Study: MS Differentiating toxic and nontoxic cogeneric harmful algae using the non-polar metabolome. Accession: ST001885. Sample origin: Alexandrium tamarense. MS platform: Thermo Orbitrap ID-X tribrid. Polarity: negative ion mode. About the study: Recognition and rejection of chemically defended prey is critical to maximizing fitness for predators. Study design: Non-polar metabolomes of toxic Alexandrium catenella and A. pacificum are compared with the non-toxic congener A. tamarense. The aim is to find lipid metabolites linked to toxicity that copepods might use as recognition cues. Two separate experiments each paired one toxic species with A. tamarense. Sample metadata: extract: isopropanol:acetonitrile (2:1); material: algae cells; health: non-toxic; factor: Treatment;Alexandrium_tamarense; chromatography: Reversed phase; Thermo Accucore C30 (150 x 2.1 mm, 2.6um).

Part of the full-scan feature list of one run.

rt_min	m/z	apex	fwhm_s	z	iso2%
9.44	601.029	1.3e5	142	-	-
9.44	661.068	8.0e4	57	-	-
9.45	300.992	1.0e5	153	-	-
9.45	733.029	7.5e4	137	-	-
9.45	679.057	7.4e4	91	-	-
9.47	447.028	1.1e5	11	-	-
9.47	386.989	7.5e4	22	-	-
9.48	569.022	1.1e5	135	-	-
9.49	192.989	1.3e5	157	-	-
9.49	593.082	1.3e5	36	-	-
9.49	565.011	8.6e4	85	-	-
9.49	697.048	7.8e4	64	-	-
9.50	250.995	1.0e5	246	-	-
9.50	551.037	9.2e4	24	-	-
9.50	555.007	8.9e4	105	-	-
9.54	1623.330	8.4e4	3	1	-
9.54	389.005	7.7e4	84	-	-
9.54	356.998	7.7e4	6	-	-
9.57	350.988	8.9e4	140	-	-
9.57	615.008	7.9e4	68	-	-
9.57	431.012	7.4e4	30	-	-
9.58	197.963	8.4e4	42	-	-
9.58	383.014	7.9e4	32	-	-
9.61	711.027	7.9e4	129	-	-
9.63	216.990	7.6e4	11	-	-
9.67	515.016	9.0e4	30	-	-
9.67	527.016	7.7e4	43	-	-
9.69	683.032	7.9e4	149	-	-
9.70	583.038	1.0e5	145	-	-
9.70	368.999	8.7e4	28	-	-
9.70	351.008	7.9e4	11	-	-
9.81	561.036	8.1e4	143	-	-
9.91	351.008	8.4e4	13	-	-
10.31	218.989	8.1e4	61	-	-
10.33	609.098	8.1e4	52	-	-
10.35	368.999	7.7e4	10	-	-
10.47	597.079	7.7e4	9	-	-
10.62	638.824	1.1e5	96	-	-
10.65	772.802	1.4e5	88	-	-
10.66	500.853	1.1e5	72	-	-
